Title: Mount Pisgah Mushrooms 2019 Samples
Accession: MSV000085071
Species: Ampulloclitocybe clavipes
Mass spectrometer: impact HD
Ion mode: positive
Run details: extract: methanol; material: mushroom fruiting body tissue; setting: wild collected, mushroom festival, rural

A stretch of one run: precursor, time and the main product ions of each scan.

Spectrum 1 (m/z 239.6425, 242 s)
79.0221 41
81.0390 40
91.0234 38
93.0390 50
95.0544 36
105.0402 53
107.0581 31
109.0726 21
111.0537 27
119.0581 30
121.0735 42
131.0589 31
133.0737 32
135.0540 56
135.0904 24
136.0601 21
136.9919 57
137.0702 21
137.9993 133
147.0939 28
149.1099 26
154.0206 26
166.0210 30
167.0284 44
168.0367 131
169.0447 999
170.0476 81
171.0402 46
178.1004 53
184.0700 581
185.0691 41
186.0657 23
222.0891 24

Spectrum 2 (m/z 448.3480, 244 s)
109.0470 29
122.0445 29
136.0617 289
137.0665 33
276.2301 24
332.2586 23
391.2873 39
404.2968 70
418.3005 283
419.3038 94
432.3166 140
433.3238 999
434.3278 302
435.3292 46
448.3479 927

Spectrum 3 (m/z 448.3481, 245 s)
105.0402 22
109.0487 45
122.0447 38
136.0619 281
137.0212 24
137.0686 44
158.0683 38
175.0968 24
276.2292 26
277.2097 24
332.2592 23
389.2722 23
391.2907 31
404.2992 60
418.3009 311
419.3041 82
432.3172 159
433.3239 999
434.3279 286
435.3315 89
448.3482 965

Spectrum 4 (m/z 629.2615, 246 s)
95.0548 107
120.0534 438
121.0752 128
146.0364 272
161.1094 131
170.0537 121
171.0807 111
182.0596 149
183.0633 153
184.0531 283
185.0766 251
186.0858 173
204.0823 251
217.0773 170
230.0810 145
233.0758 165
236.0909 141
277.2018 433
278.2069 195
282.0984 315
295.2129 328
296.2227 157
303.1455 217
322.1462 135
335.2121 301
341.1389 141
343.0688 123
351.1639 121
353.2201 999
354.2263 279
369.1850 155
387.1953 167
398.1649 117
586.3517 125
626.3977 826
627.3980 367

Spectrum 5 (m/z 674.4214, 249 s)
125.9987 23
127.0060 31
185.0778 999
186.0834 202
187.0753 41
229.0711 102
230.0788 237
231.0810 29
612.4190 39
630.4299 279
631.4332 129
632.4346 34
674.4211 235

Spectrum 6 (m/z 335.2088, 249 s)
93.0380 68
95.0552 50
105.0403 83
107.0579 56
109.0391 38
117.0439 38
119.0594 35
124.9902 49
125.9985 282
127.0054 242
131.0588 42
133.0745 46
147.0935 44
148.0889 43
157.0437 38
157.0788 38
170.0538 170
177.1085 40
184.0700 36
185.0780 999
186.0838 160
187.0892 35
229.0703 91
237.1095 37
246.1676 49
251.1284 62
253.1400 35
264.1818 167
265.1444 41
274.1643 69
292.1743 42
317.1990 190
319.2275 46
333.1678 53
333.1931 98
335.2080 301

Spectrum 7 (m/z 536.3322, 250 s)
86.0648 39
104.0780 201
124.9736 45
184.0527 999
185.0565 54
258.0956 24
500.3097 36
518.3207 191
519.3242 67

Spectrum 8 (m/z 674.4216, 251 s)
120.0540 77
127.0051 44
146.0364 76
184.0547 39
185.0775 999
186.0831 186
187.0760 50
217.0803 90
227.1482 73
229.0701 106
230.0791 189
231.0817 48
232.1169 68
233.0744 39
277.2015 85
282.0988 89
295.2150 47
331.1741 44
333.1936 146
335.2072 230
336.2128 59
349.1901 52
351.2056 221
353.2190 94
362.2211 154
363.2066 196
364.2089 50
365.0945 78
367.2369 583
368.2413 55
381.2207 37
405.1756 75
612.4180 55
630.4278 207
631.4337 102
674.4181 183

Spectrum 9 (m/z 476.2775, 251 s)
93.0397 60
109.0462 57
119.0586 57
133.0752 56
134.0457 62
136.9911 52
137.9981 62
147.0936 56
166.0217 183
167.0290 468
168.0363 390
169.0446 374
183.0617 157
184.0334 654
184.0699 196
185.0378 54
185.0732 55
199.0580 202
200.0662 85
261.2054 94
270.1354 99
290.1543 59
303.2213 60
304.1715 73
304.2509 145
317.2350 58
334.1536 88
335.2476 492
336.2520 135
460.2615 76
461.2654 999
462.2693 300
463.2785 238
464.2876 72
465.2972 288
474.3209 85

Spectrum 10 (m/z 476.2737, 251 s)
81.0373 130
93.0400 125
95.0557 184
105.0414 143
107.0574 152
119.0587 138
121.0739 162
133.0748 136
135.0918 128
136.9921 129
149.1084 127
166.0214 167
167.0284 380
168.0374 690
169.0446 678
178.0759 174
183.0606 208
184.0332 464
184.0697 382
185.0756 152
199.0577 158
210.1302 135
261.2054 212
270.1353 361
288.1468 153
304.2515 242
334.1548 310
335.2475 981
336.2495 235
450.2752 194
461.2657 577
462.2694 228
463.2814 311
464.2869 205
465.2971 999
474.3253 242

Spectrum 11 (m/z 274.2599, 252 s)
70.0318 23
79.0217 10
81.0377 6
88.0446 88
91.0225 9
93.0387 17
95.0185 5
95.0559 7
102.0621 44
103.0642 6
105.0408 13
106.0577 79
107.0582 14
109.0354 5
119.0587 10
121.0744 12
133.0769 10
147.0929 9
212.2186 11
230.2308 35
231.2346 5
256.2485 175
257.2516 27
258.2542 5
274.2601 999

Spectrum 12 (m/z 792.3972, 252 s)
72.0468 91
114.0274 207
120.0539 118
136.0497 97
146.0354 154
174.0659 212
184.0527 105
184.1131 248
189.1176 209
217.1156 103
236.0912 184
245.1126 323
261.1093 158
281.1155 119
331.1896 102
335.1673 114
335.2082 157
353.2204 724
354.2260 98
357.1721 444
358.1750 114
369.1837 106
381.2169 335
408.1825 140
418.2513 178
428.2484 577
429.2524 182
434.2253 152
456.2441 999
457.2476 415
460.2247 181
591.3171 210
592.3192 98
619.3107 452
620.3179 177
789.3544 126

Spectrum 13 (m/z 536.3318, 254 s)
86.0652 35
104.0780 213
124.9738 36
184.0527 999
185.0560 65
258.0953 21
518.3199 113
519.3243 46
534.3165 91
536.3277 21

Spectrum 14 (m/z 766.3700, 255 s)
72.0473 126
120.0536 124
136.0510 329
146.0361 605
148.0363 609
184.1132 559
189.1183 469
212.1100 117
217.1155 386
235.1272 370
236.0908 880
237.0935 134
245.1130 922
246.1165 147
261.1090 728
263.1242 280
264.0885 177
281.1141 214
311.1124 338
335.1654 349
351.1613 140
357.1720 999
358.1752 238
381.2179 162
399.1498 182
400.2538 193
408.1860 154
410.1848 124
411.1488 290
428.2481 595
429.2518 178
456.2445 743
457.2473 249
591.3163 132
619.3117 223
766.3713 301

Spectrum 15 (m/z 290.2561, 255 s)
74.0272 20
88.0446 185
93.0399 31
95.0197 32
95.0558 26
107.0203 21
107.0550 25
118.0588 81
119.0588 38
121.0731 30
122.0561 49
127.0060 25
131.0610 23
149.0697 23
151.0868 36
161.0726 20
177.0670 24
193.1029 27
228.2153 22
242.2318 999
243.2352 177
272.2432 58
274.2025 25
290.2561 447

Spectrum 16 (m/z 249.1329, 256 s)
79.0224 59
81.0383 165
91.0232 34
95.0551 26
105.0416 35
107.0570 76
109.0367 169
111.0159 42
119.0583 47
123.0521 24
125.0334 63
133.0755 35
135.0560 20
137.0345 999
138.0384 75
143.0610 27
151.0522 47
161.0729 31

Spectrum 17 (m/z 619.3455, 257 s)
321.1562 999
322.1595 203
323.1650 26
393.9659 39
413.9702 22
415.9644 23
455.9824 25
475.9895 35
477.9846 74
540.0040 164
558.0167 55

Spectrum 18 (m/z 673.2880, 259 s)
120.0535 202
146.0368 123
184.0515 96
185.0779 999
186.0850 221
187.0750 69
217.0802 88
229.0706 104
230.0782 245
232.1156 121
245.0661 95
249.1320 68
282.0981 123
298.0962 60
319.2146 96
321.1576 366
333.1924 175
335.2093 207
337.2256 186
341.1402 75
341.1980 135
359.2112 278
360.2140 66
362.2214 161
365.2223 86
367.2334 97
377.2215 805
378.2262 151
379.2027 61
405.1729 119
610.4083 71
628.4164 283
629.4166 130
630.4221 70
670.3838 58
671.4036 52

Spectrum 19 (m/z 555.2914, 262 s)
104.0798 21
111.0526 21
127.0063 40
147.0938 21
184.0525 56
185.0767 32
186.0853 20
198.1045 49
209.0918 22
229.1055 23
277.2018 21
289.1281 999
290.1321 207
291.1830 27
293.1986 23
333.1953 26
349.1642 21
367.1728 26
383.2157 27
387.2910 25
446.3713 34
449.2785 103
450.2857 36
497.2240 34
499.2411 35
508.3538 144
509.3558 68
510.3439 36
553.3540 51

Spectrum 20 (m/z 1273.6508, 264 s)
120.0539 34
146.0363 38
184.1127 96
212.1102 58
217.1153 27
245.1127 312
246.1164 55
261.1087 27
281.1364 144
282.0997 36
282.1388 21
307.1171 59
331.1911 102
332.1954 21
357.1719 124
358.1764 23
369.1732 45
381.1731 26
426.1965 111
427.1987 31
428.2489 90
429.2515 24
456.2445 269
457.2479 72
609.3268 30
637.3235 999
638.3268 394
639.3296 92

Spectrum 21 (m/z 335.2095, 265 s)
83.0551 133
93.0404 202
95.0549 243
97.0724 138
105.0391 86
107.0561 293
109.0731 102
111.0275 105
119.0603 116
123.0530 155
125.0681 123
127.0075 106
131.0586 125
135.0546 196
135.0925 189
137.0350 113
139.0852 102
141.0644 114
147.0941 117
151.0516 88
151.0852 87
159.0950 118
166.0534 114
167.0637 138
171.0934 106
177.1086 218
185.0800 130
230.0760 128
246.1108 130
274.2017 199
278.2314 176
292.2121 201
317.1936 89
319.2168 267
333.1924 209
335.2089 999

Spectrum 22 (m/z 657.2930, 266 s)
118.0377 85
120.0538 999
121.0573 89
146.0358 749
147.0389 77
161.0848 99
182.0605 214
189.0821 148
204.1194 128
217.0795 610
218.0823 83
232.1164 562
233.0754 349
233.1197 93
236.0906 281
253.1036 152
260.1129 75
265.0719 348
270.0990 86
279.0841 66
282.0992 936
283.1027 179
293.1161 141
299.1265 70
307.1318 67
327.1235 142
341.1398 391
342.1429 81
353.1398 156
370.1684 67
379.1932 87
398.1638 135
405.1738 441
406.1779 121
476.2134 104
657.2937 114

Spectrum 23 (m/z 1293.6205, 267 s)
120.0544 152
146.0343 81
182.0613 37
184.1134 119
217.0789 312
232.1171 214
233.0760 34
245.1103 228
253.1051 120
260.1106 58
261.1119 35
279.0793 35
281.1370 128
282.1039 132
283.1025 36
293.1154 37
307.1311 52
331.1851 54
341.1404 56
353.1400 84
357.1758 160
379.1935 158
398.1617 162
405.1732 206
426.2002 58
428.2468 78
456.2454 218
476.2145 280
477.2111 54
538.2184 35
637.3270 582
638.3246 221
639.3300 76
657.2906 999
658.2973 291
659.2969 79

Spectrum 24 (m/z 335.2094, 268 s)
79.0219 51
81.0375 46
93.0397 65
95.0554 84
96.0595 39
105.0051 40
105.0413 37
107.0210 40
107.0569 77
109.0723 62
119.0588 61
121.0743 40
123.0550 59
133.0752 64
135.0540 118
135.0927 49
137.0363 41
147.0921 59
149.1105 44
159.0947 57
161.0724 37
163.0533 46
163.0887 42
167.0500 87
177.1050 62
223.0847 51
225.0927 37
241.0936 105
259.1091 100
277.2009 43
280.2234 53
301.2010 60
317.2051 50
319.2142 92
333.1671 86
335.2089 999

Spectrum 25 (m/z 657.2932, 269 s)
118.0381 98
120.0537 999
121.0575 98
136.0503 68
146.0360 712
147.0201 137
147.0381 79
161.0850 92
182.0605 208
189.0819 126
204.1196 109
217.0793 472
218.0829 63
223.0580 84
232.1166 436
233.0758 339
233.1201 66
236.0907 292
253.1038 116
265.0719 340
266.0747 65
270.0980 106
282.0993 831
283.1029 161
293.1155 129
299.1266 69
327.1226 109
335.2096 69
341.1399 316
342.1425 72
353.1403 115
398.1631 106
405.1736 316
406.1766 96
476.2132 67
657.2925 78

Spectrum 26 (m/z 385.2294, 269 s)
105.0408 28
109.0727 52
119.0577 37
129.0435 24
130.0515 29
131.0596 39
133.0758 82
143.0610 25
145.0770 999
146.0803 116
147.0921 43
157.0779 49
159.0938 34
161.1102 48
169.0797 31
171.0949 45
183.0962 51
184.1050 29
185.1104 23
197.1127 32
209.1147 27
211.1301 30
212.2196 36
225.1468 26
237.1478 25
252.1726 50
253.1765 20
267.1964 30
385.2293 324

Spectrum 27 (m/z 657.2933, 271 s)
118.0381 82
120.0538 999
121.0571 85
146.0359 787
147.0207 188
161.0848 96
182.0603 256
186.0854 107
189.0828 180
204.1198 111
217.0794 526
223.0574 76
230.0790 150
232.1162 536
233.0763 303
233.1204 75
236.0910 286
253.1040 125
265.0714 291
266.0747 78
270.0984 104
282.0994 857
283.1027 174
293.1173 134
327.1227 152
335.2097 301
337.2253 113
341.1399 377
349.1889 536
353.1414 119
379.1932 86
398.1623 135
405.1736 409
406.1768 140
476.2142 114
657.2938 110

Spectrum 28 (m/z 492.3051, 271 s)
86.0651 83
95.0561 64
104.0784 225
107.0562 46
111.0518 52
119.0595 104
121.0754 85
123.0905 39
124.9731 63
128.0430 44
131.0606 40
133.0747 37
139.0226 37
142.0629 55
145.0752 40
147.0207 122
159.0912 43
184.0528 999
185.0591 55
185.0772 62
186.0865 55
266.0417 38
277.2065 48
333.1642 51
338.1307 64
351.1781 88
369.1954 68
371.1997 61
387.2118 42
440.2706 136
441.2758 38
458.2819 64
459.1251 40
489.3041 65
490.3294 103
492.3041 132

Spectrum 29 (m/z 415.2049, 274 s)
91.0239 39
107.0569 107
117.0441 24
119.0584 999
120.0621 97
133.0402 26
135.0550 151

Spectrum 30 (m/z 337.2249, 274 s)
79.0226 50
81.0377 50
91.0211 35
95.0546 113
105.0404 49
107.0569 54
109.0360 37
109.0731 60
111.0529 31
119.0596 57
121.0417 32
121.0768 31
123.0543 83
127.0052 55
135.0537 85
135.0876 33
136.0564 38
137.0360 48
145.0811 31
149.0720 43
159.0936 35
165.1044 74
167.1217 37
175.0916 30
177.1065 62
179.1214 66
181.1354 59
184.0699 51
185.0783 64
193.0998 40
294.2291 56
296.2426 41
301.2059 42
319.2191 123
335.2088 999
337.2231 439

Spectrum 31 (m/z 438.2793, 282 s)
128.0445 282
142.0618 112
147.0197 25
180.1174 32
208.1145 104
212.1468 32
240.1433 999
241.1467 154
293.1974 24
378.2542 20
438.2794 76

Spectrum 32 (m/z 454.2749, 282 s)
83.0538 104
95.0553 54
99.0510 41
107.0566 39
111.0518 73
114.0264 105
121.0754 39
128.0444 999
129.0481 79
140.0448 156
142.0615 76
147.0200 180
154.0634 264
155.0655 41
156.0786 151
157.0626 76
167.0838 43
168.0435 159
170.0586 118
182.0601 45
193.1023 41
198.0566 63
254.1600 76
280.2508 45
282.1567 906
283.1594 165
291.1841 62
294.1582 41
310.1529 163
311.2457 288
312.1682 165
312.2487 64
340.1680 61
370.1786 125
421.3022 46
454.2740 481

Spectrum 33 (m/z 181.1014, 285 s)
67.0197 86
77.0053 185
79.0208 128
81.0375 70
91.0238 428
92.0263 51
93.0390 437
95.0189 338
95.0547 60
97.0346 313
105.0160 145
105.0406 225
106.0488 112
107.0211 62
107.0566 260
109.0356 117
110.0443 54
111.0532 57
119.0327 34
119.0588 56
120.0602 64
121.0375 54
123.0176 151
125.0332 999
126.0390 78
130.0517 51
135.0546 107
135.0910 447
136.0953 47
137.0343 61
138.0429 656
139.0470 42
145.0770 38
153.1029 39
163.0880 73
181.1018 310

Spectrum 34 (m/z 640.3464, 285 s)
122.0334 81
139.0862 33
140.0460 122
152.0475 61
170.0594 54
188.0720 309
189.0747 32
206.0840 75
220.0188 93
276.0503 26
294.0617 83
333.1930 309
334.1961 40
337.2635 999
338.2670 236
339.2687 25
535.3361 32
538.2906 161
539.2933 64
556.3016 380
557.3049 123
558.3051 20
568.3001 20
586.3122 45
594.4084 197
595.4122 73
604.3248 30

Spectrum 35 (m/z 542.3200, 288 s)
81.0374 27
86.0652 94
95.0567 39
104.0782 27
109.0745 25
119.0603 25
123.0900 30
124.9731 41
133.0762 21
135.0921 21
144.0412 84
146.9577 911
147.0916 23
147.9637 24
164.9714 26
184.0528 999
185.0569 52
186.0834 21
208.0290 92
337.2640 625
338.2679 148
339.2681 33
359.2466 44
367.2522 51
381.3072 24
424.3170 42
457.2310 28
483.2429 503
484.2482 130
485.2540 32
539.3820 23
542.3196 202

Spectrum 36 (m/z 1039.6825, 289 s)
144.0426 26
184.0523 469
185.0555 27
216.0444 50
230.0839 25
263.2212 33
306.2696 50
319.2137 24
321.2309 31
337.2632 804
338.2663 141
391.2386 53
413.2248 37
417.2306 34
444.2868 28
457.2283 51
458.2383 23
460.2787 188
461.2780 64
473.1951 37
478.2883 999
479.2948 219
480.2973 42
483.2460 55
500.2691 59
520.3364 185
521.3428 58
542.3217 46
560.3098 23
563.3088 77
564.3066 50
566.2840 51
932.4877 24
993.5434 31
1037.5697 26
1039.6678 30

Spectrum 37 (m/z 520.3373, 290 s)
86.0653 25
104.0782 169
124.9736 45
184.0529 999
185.0563 65
258.0950 24
337.2641 37
502.3260 51
520.3371 217

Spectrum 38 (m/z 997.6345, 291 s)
104.0782 95
184.0531 173
502.3265 49
520.3376 999
521.3410 281
522.3444 53

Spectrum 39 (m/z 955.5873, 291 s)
104.0783 313
184.0540 221
337.2639 103
338.2661 30
460.2779 39
478.2878 130
479.2933 24
483.2458 165
484.2520 50
502.3277 58
520.3373 999
521.3410 275
522.3403 42
539.3096 47
539.8143 38
542.3207 447
543.3216 107
544.3274 22
558.2976 56
798.9802 46
799.4854 23
799.9893 23

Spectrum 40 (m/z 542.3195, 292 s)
86.0651 68
104.0781 416
105.0811 23
128.0558 22
146.9578 221
184.0527 239
208.0298 49
337.2642 140
338.2666 33
439.2172 27
483.2442 999
484.2478 281
485.2500 48
542.3195 123
